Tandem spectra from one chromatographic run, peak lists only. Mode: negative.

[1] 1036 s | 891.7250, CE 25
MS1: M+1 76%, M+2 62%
77.6516, 77; 79.9886, 72; 94.6887, 75; 94.7325, 71; 111.0917, 87; 179.5561, 100

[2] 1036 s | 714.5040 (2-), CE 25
152.9954, 9; 253.2181, 11; 255.2334, 21; 281.2496, 100; 282.2536, 12; 283.2648, 5; 301.9474, 7; 391.2281, 8; 417.2432, 13; 714.5106, 7

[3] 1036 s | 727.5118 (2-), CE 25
89.7712, 4; 112.3015, 5; 152.9955, 10; 217.8165, 4; 253.3624, 4; 279.2340, 4; 281.2497, 100; 282.2536, 13; 417.2428, 16; 1063.0388, 4

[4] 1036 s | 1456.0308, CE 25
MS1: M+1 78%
78.9582, 23; 152.9956, 38; 279.2349, 6; 281.2497, 100; 282.2533, 6; 283.2650, 6; 417.2429, 26; 435.2568, 8; 699.4976, 21; 1456.0200, 8

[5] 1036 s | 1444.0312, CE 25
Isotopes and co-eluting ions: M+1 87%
78.9582, 34; 152.9955, 60; 255.2342, 19; 269.2500, 20; 281.2499, 100; 283.2646, 19; 295.2657, 14; 417.2425, 20; 687.4988, 15; 699.4986, 16

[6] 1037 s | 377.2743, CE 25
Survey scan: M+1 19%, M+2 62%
98.1662, 96; 98.7821, 100; 102.1460, 79; 105.8206, 76; 245.7998, 99

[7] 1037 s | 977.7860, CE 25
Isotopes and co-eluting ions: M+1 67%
81.9390, 54; 90.8718, 58; 193.0676, 51; 301.9488, 100; 354.9355, 72; 526.2353, 58; 529.1296, 73

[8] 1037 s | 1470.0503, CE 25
78.9584, 29; 84.1059, 26; 108.9121, 30; 152.9961, 50; 176.1591, 28; 281.2506, 100; 298.7801, 27; 504.3467, 26; 746.2477, 27; 848.5344, 28

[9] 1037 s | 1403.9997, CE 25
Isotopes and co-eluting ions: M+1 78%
78.9582, 28; 152.9955, 47; 253.2184, 7; 255.2338, 100; 281.2503, 58; 391.2285, 36; 409.2396, 14; 417.2458, 9; 673.4860, 39; 1404.0061, 11

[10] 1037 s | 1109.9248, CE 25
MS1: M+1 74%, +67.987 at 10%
78.9582, 18; 84.9306, 11; 168.0430, 51; 216.0708, 13; 281.2502, 39; 283.2662, 32; 753.6471, 11; 765.6276, 46; 767.6495, 41; 1049.9025, 100

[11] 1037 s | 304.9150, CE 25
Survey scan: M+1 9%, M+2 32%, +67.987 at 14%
80.9423, 5; 120.4390, 5; 129.5824, 5; 141.3216, 6; 146.9608, 8; 156.3901, 5; 174.9560, 100; 248.4663, 6

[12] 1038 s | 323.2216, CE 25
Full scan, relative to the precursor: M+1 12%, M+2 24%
89.9280, 13; 178.0460, 14; 181.1735, 13; 195.2112, 13; 255.2332, 100; 307.7994, 13; 323.2240, 46

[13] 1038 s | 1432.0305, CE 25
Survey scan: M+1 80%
78.9581, 58; 152.9955, 78; 255.2337, 91; 281.2495, 100; 283.2651, 76; 391.2267, 34; 419.2581, 29; 673.4839, 23; 701.5177, 29; 1432.0222, 22

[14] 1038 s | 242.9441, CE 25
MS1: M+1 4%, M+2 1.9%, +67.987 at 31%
146.9608, 27; 174.9559, 100

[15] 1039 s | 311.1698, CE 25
146.9603, 8; 174.9560, 100; 242.9449, 4; 301.9518, 5; 311.1697, 90

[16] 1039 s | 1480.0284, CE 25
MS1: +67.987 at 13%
104.1304, 13; 152.9960, 24; 281.2497, 100; 283.2657, 30; 417.2464, 18; 465.7616, 14; 693.1321, 13; 1068.3489, 13; 1480.0344, 25

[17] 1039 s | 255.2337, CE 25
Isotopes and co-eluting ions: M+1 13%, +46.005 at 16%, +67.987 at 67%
216.1475, 6; 255.2341, 100

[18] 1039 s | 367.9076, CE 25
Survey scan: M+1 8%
174.7812, 23; 187.9416, 98; 231.9330, 100; 366.1973, 20

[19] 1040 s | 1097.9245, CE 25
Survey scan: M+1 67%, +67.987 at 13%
78.9580, 13; 148.9872, 8; 168.0428, 22; 232.2060, 8; 281.2503, 14; 283.2645, 53; 301.9496, 27; 753.6298, 55; 755.6581, 14; 1037.9015, 100

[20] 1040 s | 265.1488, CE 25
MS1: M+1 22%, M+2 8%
96.9591, 5; 112.9848, 36; 127.0604, 3; 265.1488, 100

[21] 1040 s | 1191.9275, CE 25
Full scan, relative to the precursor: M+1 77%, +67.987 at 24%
112.9850, 100; 191.8341, 6; 294.0797, 7; 321.3539, 6; 534.9948, 6; 1165.5254, 6

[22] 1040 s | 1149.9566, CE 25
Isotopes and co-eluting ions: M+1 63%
168.0432, 44; 251.8640, 26; 281.2491, 53; 283.2637, 24; 309.2805, 66; 694.7726, 27; 779.6486, 87; 1089.9314, 100; 1101.2471, 29

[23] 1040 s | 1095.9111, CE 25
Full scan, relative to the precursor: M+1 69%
168.0425, 58; 255.2357, 43; 281.2511, 58; 283.2673, 56; 428.3577, 41; 479.0755, 39; 652.1063, 38; 751.6100, 39; 753.6395, 45; 1035.8795, 100

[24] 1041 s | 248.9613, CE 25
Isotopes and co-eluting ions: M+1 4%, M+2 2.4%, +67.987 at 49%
112.9849, 100

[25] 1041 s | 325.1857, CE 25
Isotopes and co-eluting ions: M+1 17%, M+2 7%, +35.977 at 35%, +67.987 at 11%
76.3483, 1; 89.5635, 2; 102.1436, 2; 117.3595, 2; 189.0073, 2; 215.5789, 3; 325.1853, 100

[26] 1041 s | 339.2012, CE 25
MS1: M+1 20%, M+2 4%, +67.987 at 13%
122.9147, 3; 158.9283, 4; 220.8726, 2; 339.2007, 100

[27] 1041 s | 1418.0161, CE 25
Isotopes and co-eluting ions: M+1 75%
78.9582, 51; 152.9957, 100; 255.2338, 86; 269.2485, 51; 281.2509, 87; 309.1085, 27; 391.2288, 49; 474.8627, 26; 636.1221, 25; 1418.0067, 35

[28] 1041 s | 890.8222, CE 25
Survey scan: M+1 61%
95.9861, 56; 96.9972, 51; 215.1864, 100; 215.2072, 62; 255.2345, 77; 357.0598, 62

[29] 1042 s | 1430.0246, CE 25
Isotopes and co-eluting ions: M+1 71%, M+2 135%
78.9583, 32; 152.9955, 50; 253.2174, 14; 255.2341, 41; 281.2495, 100; 391.2256, 12; 417.2436, 21; 673.4853, 14; 699.4990, 14; 1430.0094, 16

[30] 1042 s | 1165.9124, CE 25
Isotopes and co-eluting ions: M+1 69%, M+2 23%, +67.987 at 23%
112.9849, 100; 163.0233, 4; 193.9457, 4; 215.1216, 7; 319.3834, 4; 414.2162, 5; 753.6538, 6

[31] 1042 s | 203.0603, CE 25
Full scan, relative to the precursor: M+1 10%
114.9379, 17; 116.9390, 3; 118.9659, 9; 156.9988, 7; 158.9276, 4; 158.9974, 5; 160.8928, 8; 161.0129, 100; 201.0436, 3; 203.0604, 26

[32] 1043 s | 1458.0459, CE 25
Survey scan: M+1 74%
78.9582, 34; 152.9957, 49; 255.2334, 9; 281.2498, 100; 282.2530, 17; 283.2652, 39; 417.2421, 26; 419.2581, 13; 699.5060, 13; 701.5170, 12

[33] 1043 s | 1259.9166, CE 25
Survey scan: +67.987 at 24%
96.0568, 6; 112.9850, 100; 293.1773, 8; 301.9030, 14; 329.2720, 9; 556.2421, 8

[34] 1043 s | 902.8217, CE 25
82.7919, 56; 86.9447, 65; 89.3859, 64; 96.0456, 57; 98.3870, 61; 215.3071, 99; 215.3282, 100

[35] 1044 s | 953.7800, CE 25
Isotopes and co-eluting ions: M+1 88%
202.2130, 92; 217.8223, 92; 388.8389, 90; 402.7957, 90; 417.3973, 100; 418.9412, 97; 426.2224, 89; 445.5341, 90; 528.4659, 93; 830.1146, 94

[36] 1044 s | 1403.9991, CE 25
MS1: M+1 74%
78.9582, 26; 152.9957, 51; 253.2186, 7; 255.2338, 100; 281.2489, 44; 391.2265, 43; 409.2362, 15; 417.2411, 11; 673.4879, 40; 1404.0012, 12

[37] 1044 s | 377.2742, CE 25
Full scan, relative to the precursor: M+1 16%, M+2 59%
104.9533, 53; 216.2745, 100; 309.7135, 57; 343.0343, 57

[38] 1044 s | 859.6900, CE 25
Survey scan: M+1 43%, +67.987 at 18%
103.8343, 12; 341.0221, 15; 799.6755, 100

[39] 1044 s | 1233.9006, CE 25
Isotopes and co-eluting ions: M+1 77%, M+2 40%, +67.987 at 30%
112.9850, 100; 123.8993, 13; 132.8605, 14; 138.9787, 13; 318.1922, 13; 555.4191, 16; 823.1345, 14; 948.7104, 17; 1075.9694, 19

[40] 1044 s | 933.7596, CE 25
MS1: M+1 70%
83.9240, 44; 102.6242, 51; 117.2866, 51; 133.7157, 44; 148.0289, 43; 301.9480, 100

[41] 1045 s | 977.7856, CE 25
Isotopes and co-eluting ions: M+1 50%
79.9259, 80; 652.6435, 97; 810.3876, 100

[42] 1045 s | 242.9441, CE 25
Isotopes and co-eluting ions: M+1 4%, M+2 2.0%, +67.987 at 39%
146.9608, 23; 174.9560, 100

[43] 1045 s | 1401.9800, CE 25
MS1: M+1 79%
78.9581, 58; 152.9953, 78; 253.2181, 100; 255.2337, 73; 281.2495, 84; 389.2147, 25; 391.2259, 27; 417.2393, 21; 671.4662, 37; 1401.9691, 20

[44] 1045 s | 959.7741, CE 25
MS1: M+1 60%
215.8079, 100; 307.8762, 70; 588.8101, 58; 714.7541, 59

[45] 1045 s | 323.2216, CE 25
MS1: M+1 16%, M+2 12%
138.1292, 10; 222.0192, 13; 225.2477, 10; 255.2337, 100; 272.8420, 12; 323.2224, 39

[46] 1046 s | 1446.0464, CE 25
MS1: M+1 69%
152.9948, 67; 217.8245, 60; 245.9724, 51; 281.2489, 100; 500.4285, 43; 536.4993, 50; 576.3999, 47

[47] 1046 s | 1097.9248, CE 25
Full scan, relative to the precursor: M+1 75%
78.9582, 12; 168.0428, 33; 255.2332, 15; 283.2653, 61; 753.6316, 69; 781.6637, 17; 1037.9033, 100

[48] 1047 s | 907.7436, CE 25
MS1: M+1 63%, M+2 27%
144.8924, 67; 216.2471, 100; 294.9536, 69; 488.5386, 73; 628.4594, 71; 687.3906, 72; 868.9991, 70

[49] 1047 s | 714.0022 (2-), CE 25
152.9956, 12; 253.2173, 19; 255.2339, 23; 281.2499, 100; 282.2525, 19; 391.2244, 10; 417.2393, 12; 800.8217, 9; 1329.0966, 9; 1334.3816, 9

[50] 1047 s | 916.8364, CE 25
101.1353, 82; 153.0449, 92; 230.2543, 82; 370.7824, 100; 402.0799, 99

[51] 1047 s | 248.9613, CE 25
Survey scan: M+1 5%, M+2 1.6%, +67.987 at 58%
112.9849, 100

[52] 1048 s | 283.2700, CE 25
85.2163, 93; 170.8268, 100

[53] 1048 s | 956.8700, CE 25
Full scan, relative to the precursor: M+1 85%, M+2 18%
143.9628, 20; 177.0053, 20; 281.2505, 100; 425.2759, 21; 438.1614, 20; 824.6562, 18; 832.7312, 19

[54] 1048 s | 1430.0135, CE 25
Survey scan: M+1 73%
78.9582, 34; 152.9959, 53; 253.2179, 23; 255.2343, 37; 281.2501, 100; 391.2276, 20; 417.2421, 27; 673.4786, 16; 699.5007, 18; 1429.9963, 16

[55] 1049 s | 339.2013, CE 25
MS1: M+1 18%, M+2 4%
134.9760, 3; 158.9279, 4; 202.9643, 5; 328.2636, 3; 339.2010, 100

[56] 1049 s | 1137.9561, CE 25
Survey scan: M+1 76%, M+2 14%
133.0430, 28; 168.0433, 32; 215.2285, 37; 215.2475, 44; 283.2645, 29; 626.1934, 33; 769.6834, 33; 779.6618, 33; 793.6658, 49; 1077.9327, 100

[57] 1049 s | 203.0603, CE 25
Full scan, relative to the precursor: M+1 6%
114.9378, 18; 118.9657, 10; 156.9991, 5; 158.9974, 7; 160.8930, 6; 161.0129, 100; 203.0604, 27

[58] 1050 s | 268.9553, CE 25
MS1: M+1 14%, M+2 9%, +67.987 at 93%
104.9845, 8; 112.9387, 6; 132.9786, 100; 200.9673, 23

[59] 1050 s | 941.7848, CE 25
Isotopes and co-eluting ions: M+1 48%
75.7251, 93; 106.7153, 81; 121.3612, 89; 193.0527, 100; 217.8208, 99

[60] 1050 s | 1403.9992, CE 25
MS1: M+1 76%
78.9583, 38; 152.9958, 40; 215.1279, 11; 255.2333, 100; 281.2487, 63; 391.2263, 41; 409.2421, 21; 417.2390, 10; 673.4845, 45; 1404.0155, 23

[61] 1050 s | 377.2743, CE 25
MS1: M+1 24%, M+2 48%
86.2068, 83; 86.7290, 87; 95.4717, 100; 192.4216, 90; 319.0114, 94

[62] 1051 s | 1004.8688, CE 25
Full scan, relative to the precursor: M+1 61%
115.2900, 43; 120.4184, 45; 126.3353, 44; 195.6445, 41; 216.8958, 42; 237.1762, 37; 327.2358, 100

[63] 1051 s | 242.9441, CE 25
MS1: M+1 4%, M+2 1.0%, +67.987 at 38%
146.9608, 24; 174.9559, 100

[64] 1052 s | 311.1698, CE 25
146.9603, 9; 174.9559, 100; 242.9439, 3; 311.1696, 71

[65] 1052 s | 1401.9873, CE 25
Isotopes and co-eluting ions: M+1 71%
78.9581, 57; 152.9955, 90; 253.2178, 92; 255.2335, 61; 281.2505, 100; 301.9490, 64; 673.4904, 43; 701.7672, 29; 849.2645, 33; 1058.9956, 30

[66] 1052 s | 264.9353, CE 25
112.9848, 100; 217.8168, 19

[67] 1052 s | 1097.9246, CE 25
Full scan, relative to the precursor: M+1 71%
100.1020, 18; 168.0436, 44; 187.1020, 17; 259.2472, 20; 283.2653, 63; 301.9492, 27; 753.6302, 94; 1037.9037, 100

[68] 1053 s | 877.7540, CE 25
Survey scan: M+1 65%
82.0929, 74; 155.9187, 79; 180.2215, 76; 315.0308, 77; 383.2856, 85; 693.0898, 81; 722.8059, 86; 741.6035, 100; 779.8660, 95; 803.7883, 85

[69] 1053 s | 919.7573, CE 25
174.1857, 52; 215.0467, 100; 215.0696, 48; 227.8801, 54; 741.6005, 65

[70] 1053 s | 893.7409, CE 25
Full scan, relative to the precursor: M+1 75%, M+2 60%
171.2189, 95; 389.9753, 90; 398.1955, 87; 884.2135, 100

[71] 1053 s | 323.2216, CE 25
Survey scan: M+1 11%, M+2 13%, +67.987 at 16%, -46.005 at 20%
255.2329, 100

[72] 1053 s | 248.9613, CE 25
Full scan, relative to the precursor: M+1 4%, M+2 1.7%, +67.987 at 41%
112.9849, 100

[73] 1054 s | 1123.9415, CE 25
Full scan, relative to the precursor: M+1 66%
85.0749, 24; 95.9225, 22; 103.9656, 26; 168.0435, 39; 200.2573, 22; 283.2679, 54; 291.9018, 26; 356.8561, 33; 779.6417, 44; 1063.9164, 100

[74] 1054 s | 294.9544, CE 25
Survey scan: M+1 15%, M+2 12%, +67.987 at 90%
158.9782, 100

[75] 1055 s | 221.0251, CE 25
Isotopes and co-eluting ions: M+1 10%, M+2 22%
133.0443, 14; 161.8682, 10; 177.0350, 83; 190.8275, 8; 221.0249, 100

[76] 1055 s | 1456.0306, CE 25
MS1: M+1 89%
152.9959, 20; 220.0152, 17; 280.7778, 16; 281.2488, 100; 417.2444, 35; 429.4025, 17; 523.1639, 18; 1016.5894, 18; 1131.9899, 18; 1444.7833, 22

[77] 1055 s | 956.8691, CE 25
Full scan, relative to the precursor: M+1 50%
173.8261, 48; 214.1619, 74; 214.1821, 100; 281.2502, 66; 332.3223, 55; 827.9512, 54

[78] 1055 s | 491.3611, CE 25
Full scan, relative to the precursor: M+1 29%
110.0997, 80; 122.9081, 68; 349.6790, 100; 453.0996, 84; 458.1888, 83

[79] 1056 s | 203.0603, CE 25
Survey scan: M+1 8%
114.9380, 19; 118.9657, 10; 156.9984, 6; 158.9971, 6; 160.8922, 8; 161.0129, 100; 203.0608, 26

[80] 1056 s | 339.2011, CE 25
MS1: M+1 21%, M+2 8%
177.0313, 4; 202.9637, 8; 339.2008, 100

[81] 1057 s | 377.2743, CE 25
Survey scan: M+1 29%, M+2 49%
88.7179, 32; 95.5671, 32; 99.4718, 36; 122.4505, 29; 168.7100, 35; 270.5878, 36; 301.9016, 100

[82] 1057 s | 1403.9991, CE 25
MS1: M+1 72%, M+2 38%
78.9580, 19; 152.9949, 40; 255.2336, 100; 281.2496, 61; 391.2272, 30; 409.2361, 21; 509.8383, 17; 673.4866, 33; 1081.8583, 19

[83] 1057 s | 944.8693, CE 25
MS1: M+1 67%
78.8871, 100; 109.8809, 82; 124.0671, 99; 642.6576, 93

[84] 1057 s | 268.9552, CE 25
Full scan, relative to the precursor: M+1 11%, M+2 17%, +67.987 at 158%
132.9787, 100; 170.8757, 7; 200.9671, 21

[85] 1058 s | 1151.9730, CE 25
109.8291, 34; 134.8699, 43; 309.2789, 58; 418.6267, 37; 1091.9424, 100

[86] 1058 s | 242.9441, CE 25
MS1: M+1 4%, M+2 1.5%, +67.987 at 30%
146.9608, 25; 174.9559, 100

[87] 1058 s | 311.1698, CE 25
146.9609, 9; 174.9559, 100; 242.9444, 4; 311.1695, 89

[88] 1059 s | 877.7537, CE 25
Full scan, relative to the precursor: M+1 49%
86.6078, 67; 95.2641, 67; 141.4540, 69; 150.5263, 85; 522.5748, 73; 636.2004, 100

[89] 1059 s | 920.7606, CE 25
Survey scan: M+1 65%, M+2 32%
130.1291, 80; 195.2108, 82; 255.2335, 98; 459.2115, 100

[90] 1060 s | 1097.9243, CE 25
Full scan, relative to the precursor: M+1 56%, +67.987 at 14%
76.9869, 44; 90.9602, 43; 217.8166, 48; 227.1682, 50; 283.2644, 56; 377.3107, 61; 493.5662, 46; 753.6340, 85; 851.7388, 53; 1037.9026, 100

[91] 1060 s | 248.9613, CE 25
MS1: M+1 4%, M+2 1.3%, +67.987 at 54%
112.9849, 100

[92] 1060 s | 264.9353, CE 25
96.9595, 14; 112.9848, 100

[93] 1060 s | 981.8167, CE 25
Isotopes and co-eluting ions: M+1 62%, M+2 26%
112.0156, 55; 208.8158, 67; 215.8019, 100; 615.7862, 63; 781.0079, 62

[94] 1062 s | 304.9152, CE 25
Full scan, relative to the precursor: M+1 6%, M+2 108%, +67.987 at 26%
103.8415, 4; 104.4926, 5; 114.6406, 4; 116.2611, 4; 146.9608, 20; 174.9560, 100; 216.2361, 7; 237.3409, 4

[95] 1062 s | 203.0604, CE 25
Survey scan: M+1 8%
114.9381, 16; 118.9656, 8; 156.9987, 8; 158.9287, 3; 158.9962, 5; 160.8924, 10; 161.0129, 100; 203.0602, 28

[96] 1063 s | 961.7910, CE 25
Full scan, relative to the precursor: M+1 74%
105.0442, 81; 116.1158, 67; 124.9652, 68; 316.9261, 100; 472.8119, 75; 563.8781, 88

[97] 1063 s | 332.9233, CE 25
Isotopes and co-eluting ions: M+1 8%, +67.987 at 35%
89.0333, 8; 103.8924, 6; 112.9849, 100; 124.8937, 7; 180.9724, 12; 265.1492, 25; 277.7882, 8

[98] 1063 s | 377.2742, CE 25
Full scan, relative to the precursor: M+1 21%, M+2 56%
93.5911, 46; 104.9534, 100; 215.5924, 98

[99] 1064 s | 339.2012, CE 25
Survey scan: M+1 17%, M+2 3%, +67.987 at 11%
163.9350, 2; 202.9664, 2; 203.0443, 2; 301.8971, 5; 339.2010, 100

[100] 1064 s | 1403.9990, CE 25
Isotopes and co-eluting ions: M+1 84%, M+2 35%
78.9584, 56; 152.9960, 55; 215.1904, 30; 255.2331, 100; 281.2490, 56; 332.8357, 23; 391.2282, 46; 673.4850, 43; 847.8271, 24; 1404.0164, 26

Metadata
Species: Homo sapiens
Mass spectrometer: ABI Sciex 6600 TripleTOF
Sample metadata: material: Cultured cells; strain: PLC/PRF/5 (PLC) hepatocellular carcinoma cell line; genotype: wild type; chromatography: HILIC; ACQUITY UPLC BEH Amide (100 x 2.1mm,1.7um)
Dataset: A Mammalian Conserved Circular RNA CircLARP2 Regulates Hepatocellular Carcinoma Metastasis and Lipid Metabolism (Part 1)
